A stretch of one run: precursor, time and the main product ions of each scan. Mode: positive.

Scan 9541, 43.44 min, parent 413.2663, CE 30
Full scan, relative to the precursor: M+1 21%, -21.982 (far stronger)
• 80.8741 [86]
• 85.0390 [87]
• 208.9570 [147]
• 226.9674 [246]
• 251.0031 [756]
• 269.0137 [1000]
• 287.0250 [204]
• 311.0611 [617]
• 381.8796 [104]
• 413.2656 [302]

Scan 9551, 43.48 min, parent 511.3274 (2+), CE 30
• 87.0449 [292]
• 89.0604 [1000]
• 91.5891 [254]
• 91.5953 [401]
• 102.0685 [140]
• 107.1551 [117]
• 112.8965 [144]
• 124.7525 [117]
• 133.0864 [699]
• 137.1356 [116]
• 149.1177 [187]
• 177.1131 [278]
• 221.1388 [142]
• 304.0991 [138]
• 361.0659 [128]
• 422.5926 [150]
• 452.9626 [142]
• 667.9944 [155]

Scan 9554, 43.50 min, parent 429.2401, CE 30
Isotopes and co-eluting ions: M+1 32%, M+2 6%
• 75.0489 [359]
• 166.9507 [408]
• 195.1767 [438]
• 196.8802 [429]
• 225.2545 [441]
• 327.0787 [1000]

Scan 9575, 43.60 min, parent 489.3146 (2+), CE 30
• 73.0290 [145]
• 80.0556 [91]
• 87.0446 [221]
• 89.0605 [1000]
• 91.5914 [310]
• 133.0864 [945]
• 134.0898 [96]
• 149.1177 [105]
• 177.1119 [392]
• 327.2540 [106]
• 551.2789 [96]
• 661.9136 [102]
• 785.8149 [97]

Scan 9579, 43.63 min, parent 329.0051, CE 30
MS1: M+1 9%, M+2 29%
• 98.9848 [1000]
• 112.8964 [42]
• 112.9040 [23]
• 116.9949 [22]
• 159.0422 [179]
• 174.9932 [70]
• 176.9896 [38]
• 184.9697 [173]
• 227.0171 [79]

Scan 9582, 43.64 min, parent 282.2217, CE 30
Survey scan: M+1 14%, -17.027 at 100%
• 112.8964 [44]
• 223.0643 [76]
• 225.0429 [76]
• 282.2220 [1000]

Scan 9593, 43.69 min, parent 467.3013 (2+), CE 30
• 73.0289 [78]
• 80.0554 [96]
• 87.0450 [98]
• 89.0605 [1000]
• 91.5933 [247]
• 102.0679 [99]
• 124.0809 [76]
• 133.0863 [861]
• 136.8767 [59]
• 139.5411 [51]
• 149.1174 [91]
• 155.0984 [66]
• 175.4344 [53]
• 177.1131 [259]
• 221.1400 [69]
• 226.4577 [65]
• 230.3206 [53]
• 638.6027 [67]

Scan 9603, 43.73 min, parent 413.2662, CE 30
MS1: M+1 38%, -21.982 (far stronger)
• 62.9317 [72]
• 132.1137 [89]
• 134.9439 [94]
• 176.0937 [99]
• 219.1955 [97]
• 226.9665 [240]
• 251.0031 [729]
• 269.0139 [1000]
• 311.0608 [646]
• 413.2656 [254]

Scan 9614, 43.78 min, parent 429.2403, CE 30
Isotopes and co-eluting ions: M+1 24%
• 53.2168 [280]
• 61.4765 [292]
• 63.0982 [258]
• 69.1281 [304]
• 91.5924 [1000]
• 102.2305 [297]
• 304.4086 [361]
• 323.2411 [363]
• 327.0777 [588]

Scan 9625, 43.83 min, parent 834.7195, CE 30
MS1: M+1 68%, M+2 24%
• 67.0550 [706]
• 77.0406 [265]
• 81.0706 [813]
• 83.0861 [540]
• 89.0483 [273]
• 95.0861 [806]
• 97.1022 [359]
• 109.1018 [487]
• 111.1171 [397]
• 121.1017 [434]
• 135.1173 [510]
• 149.1330 [322]
• 247.2427 [312]
• 575.5023 [911]
• 576.5074 [422]
• 603.5338 [1000]
• 604.5373 [448]

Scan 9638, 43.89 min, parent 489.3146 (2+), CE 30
• 73.0292 [104]
• 80.0553 [100]
• 87.0447 [187]
• 89.0604 [1000]
• 91.5934 [286]
• 107.0705 [94]
• 107.1572 [76]
• 133.0863 [795]
• 149.1182 [130]
• 176.3825 [100]
• 177.1127 [284]
• 247.0663 [83]
• 327.2525 [134]
• 446.5981 [76]
• 499.5985 [89]
• 665.6741 [79]
• 757.8204 [98]
• 948.6375 [90]

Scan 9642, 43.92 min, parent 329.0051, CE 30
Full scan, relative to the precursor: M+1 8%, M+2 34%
• 98.9848 [1000]
• 109.1018 [24]
• 159.0424 [161]
• 174.9918 [113]
• 176.9894 [47]
• 184.9696 [182]
• 227.0173 [87]
• 272.8446 [24]
• 274.7841 [23]

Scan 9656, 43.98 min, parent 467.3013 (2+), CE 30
• 73.0291 [115]
• 80.0560 [62]
• 87.0446 [169]
• 89.0606 [1000]
• 90.2888 [50]
• 91.5943 [251]
• 102.0686 [79]
• 107.0709 [99]
• 124.0807 [64]
• 133.0863 [896]
• 149.1176 [121]
• 155.0993 [142]
• 177.1128 [232]
• 221.1389 [112]
• 292.4189 [55]
• 391.3491 [59]
• 580.7773 [61]
• 665.9308 [60]

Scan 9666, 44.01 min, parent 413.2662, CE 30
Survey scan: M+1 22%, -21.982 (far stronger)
• 87.8846 [88]
• 192.9636 [103]
• 226.9678 [301]
• 251.0031 [605]
• 269.0141 [1000]
• 301.1417 [103]
• 311.0613 [510]
• 332.3904 [91]
• 371.1196 [126]
• 404.4047 [86]

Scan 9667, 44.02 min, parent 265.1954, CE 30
• 59.0501 [104]
• 78.9978 [78]
• 84.9605 [1000]
• 87.0445 [146]
• 97.0082 [704]
• 102.9709 [185]
• 112.8962 [119]
• 120.9810 [52]
• 127.0734 [290]
• 139.0551 [316]
• 139.0730 [315]
• 145.0173 [290]
• 149.0237 [150]
• 163.0281 [693]
• 181.0390 [117]
• 181.1017 [154]
• 205.0747 [381]
• 223.0859 [94]

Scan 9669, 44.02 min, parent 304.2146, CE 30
• 69.0707 [318]
• 71.0499 [20]
• 111.1175 [1000]
• 112.1207 [80]
• 199.1696 [55]

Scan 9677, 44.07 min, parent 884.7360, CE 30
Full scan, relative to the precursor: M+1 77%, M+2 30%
• 67.0550 [482]
• 81.0705 [571]
• 109.1019 [537]
• 206.8622 [437]
• 319.7574 [418]
• 601.5203 [1000]
• 865.1505 [483]

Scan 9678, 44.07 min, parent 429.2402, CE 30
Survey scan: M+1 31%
• 65.9750 [414]
• 112.8964 [467]
• 304.2175 [538]
• 327.0761 [1000]
• 350.0748 [425]
• 351.1074 [466]
• 407.9825 [481]

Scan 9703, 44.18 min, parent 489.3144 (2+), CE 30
• 73.0294 [81]
• 73.0656 [76]
• 75.9335 [74]
• 87.0446 [207]
• 89.0606 [1000]
• 89.5818 [73]
• 91.5940 [326]
• 102.0685 [83]
• 118.7863 [78]
• 133.0863 [784]
• 133.4559 [91]
• 149.1180 [106]
• 155.0979 [73]
• 162.7928 [77]
• 177.1128 [299]
• 187.8529 [72]
• 242.2416 [77]
• 327.2534 [88]

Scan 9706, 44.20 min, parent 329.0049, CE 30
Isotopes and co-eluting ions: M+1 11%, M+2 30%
• 98.9848 [1000]
• 137.0384 [23]
• 159.0420 [178]
• 174.9924 [119]
• 175.9969 [31]
• 176.9900 [28]
• 179.9266 [22]
• 184.9701 [190]
• 227.0164 [106]
• 286.2770 [22]

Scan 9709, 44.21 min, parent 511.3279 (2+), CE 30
• 87.0444 [262]
• 89.0606 [913]
• 91.5910 [573]
• 91.5969 [292]
• 102.0679 [267]
• 112.9220 [149]
• 133.0865 [1000]
• 139.7988 [158]
• 147.3655 [158]
• 149.1176 [215]
• 169.7880 [154]
• 177.1121 [535]
• 275.8304 [189]
• 341.9984 [171]
• 452.1444 [190]
• 458.0337 [161]
• 803.6882 [196]
• 887.4827 [189]

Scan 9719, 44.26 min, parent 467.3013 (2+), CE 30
• 73.0291 [76]
• 80.0553 [67]
• 87.0447 [159]
• 89.0604 [1000]
• 91.5915 [237]
• 102.0682 [151]
• 124.0808 [78]
• 133.0862 [868]
• 139.5304 [60]
• 149.1177 [154]
• 155.0999 [111]
• 165.8045 [65]
• 177.1129 [342]
• 218.2046 [57]
• 221.1394 [92]
• 562.6053 [60]
• 571.6562 [69]
• 739.1109 [78]

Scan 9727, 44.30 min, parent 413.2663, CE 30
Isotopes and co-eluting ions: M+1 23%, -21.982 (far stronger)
• 58.9754 [68]
• 81.0315 [86]
• 190.1517 [84]
• 192.9615 [90]
• 208.9574 [122]
• 210.9714 [224]
• 226.9672 [321]
• 251.0033 [894]
• 269.0135 [1000]
• 311.0607 [697]

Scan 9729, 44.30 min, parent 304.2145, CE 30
• 69.0706 [294]
• 71.0499 [21]
• 111.1174 [1000]
• 112.1206 [83]
• 199.1695 [69]

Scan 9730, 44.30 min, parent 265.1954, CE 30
• 59.0500 [90]
• 78.9980 [91]
• 84.9605 [1000]
• 87.0448 [147]
• 97.0082 [832]
• 101.0605 [48]
• 102.9708 [205]
• 112.8961 [167]
• 127.0730 [319]
• 139.0551 [276]
• 139.0726 [335]
• 145.0172 [251]
• 149.0239 [131]
• 163.0281 [772]
• 181.0385 [137]
• 181.1021 [137]
• 205.0749 [423]
• 223.0861 [72]

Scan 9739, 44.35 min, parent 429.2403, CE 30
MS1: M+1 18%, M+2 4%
• 76.9807 [200]
• 104.8876 [236]
• 118.1334 [199]
• 138.1549 [222]
• 298.0726 [252]
• 327.0784 [1000]
• 392.4445 [244]

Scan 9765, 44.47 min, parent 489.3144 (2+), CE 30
• 73.0288 [134]
• 80.0554 [125]
• 87.0446 [116]
• 89.0605 [1000]
• 91.5907 [204]
• 91.5965 [143]
• 100.1426 [74]
• 102.0680 [76]
• 107.0709 [92]
• 133.0864 [839]
• 149.1173 [98]
• 155.0990 [123]
• 177.1128 [352]
• 181.5556 [81]
• 221.1388 [90]
• 327.2534 [115]
• 654.6083 [100]
• 760.5568 [86]

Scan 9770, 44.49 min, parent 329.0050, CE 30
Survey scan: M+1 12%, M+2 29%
• 98.9848 [1000]
• 112.8965 [24]
• 159.0417 [167]
• 174.9926 [87]
• 176.9901 [53]
• 184.9697 [238]
• 227.0163 [122]

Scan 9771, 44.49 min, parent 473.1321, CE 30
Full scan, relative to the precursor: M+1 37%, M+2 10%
• 59.9558 [486]
• 80.0752 [509]
• 122.9251 [718]
• 150.1951 [561]
• 155.9756 [534]
• 225.0915 [563]
• 473.1287 [1000]

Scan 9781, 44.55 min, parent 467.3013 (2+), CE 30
• 73.0292 [91]
• 80.0552 [45]
• 87.0447 [135]
• 89.0606 [1000]
• 90.0639 [46]
• 91.5904 [90]
• 91.5953 [93]
• 102.0681 [57]
• 124.0807 [105]
• 133.0863 [812]
• 134.0897 [53]
• 149.1178 [78]
• 155.0997 [92]
• 177.1125 [351]
• 195.4733 [55]
• 221.1389 [92]
• 639.5927 [51]
• 901.3740 [56]

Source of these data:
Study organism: Reticulitermes speratus
MS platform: Q Exactive
Sample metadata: isolate: SMC_MT548; tissue: Soldier midgut content; organism: Reticulitermes speratus
Repository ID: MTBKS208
